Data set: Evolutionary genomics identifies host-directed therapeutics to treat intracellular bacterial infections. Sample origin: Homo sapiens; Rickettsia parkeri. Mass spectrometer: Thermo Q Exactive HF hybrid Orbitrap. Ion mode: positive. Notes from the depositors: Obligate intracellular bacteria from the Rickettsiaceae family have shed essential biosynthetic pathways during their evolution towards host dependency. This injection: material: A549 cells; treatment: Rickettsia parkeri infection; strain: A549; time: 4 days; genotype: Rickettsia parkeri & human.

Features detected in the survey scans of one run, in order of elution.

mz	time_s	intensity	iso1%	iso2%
88.076	363	8.0e5	7	-
205.118	363	6.1e5	10	-
444.245	363	4.0e5	20	-
84.044	363	3.7e5	-	-
102.128	363	1.5e6	-	-
314.092	364	4.4e5	13	-
122.081	364	2.1e5	-	-
150.112	364	2.1e5	-	-
100.076	364	2.1e6	-	-
172.956	365	6.8e5	-	-
214.080	365	5.5e5	-	-
114.091	366	1.0e6	-	-
260.160	366	3.7e5	-	-
60.058	366	3.0e5	-	-
174.953	366	2.2e5	-	-
246.145	366	4.3e5	-	-
274.176	366	4.2e5	16	-
277.111	367	2.8e5	-	-
321.166	368	6.7e5	-	-
100.076	368	2.1e6	-	-
265.155	368	8.5e5	-	-
276.108	368	2.4e6	-	-
298.090	368	7.0e5	-	-
365.192	368	6.5e5	-	-
320.145	368	3.5e5	-	-
134.117	368	2.7e5	-	-
60.064	369	1.0e6	-	-
137.100	369	9.9e5	-	-
358.172	369	7.8e5	20	-
334.161	369	2.8e5	-	-
73.065	369	2.6e5	-	-
441.332	369	1.1e6	24	-
83.060	369	7.8e5	-	-
123.117	369	5.9e5	-	-
302.196	369	5.6e5	-	-
246.127	369	3.9e5	-	-
135.102	370	7.5e5	-	-
93.074	370	6.3e5	-	-
254.223	370	2.3e5	-	-
138.049	370	7.4e5	-	-
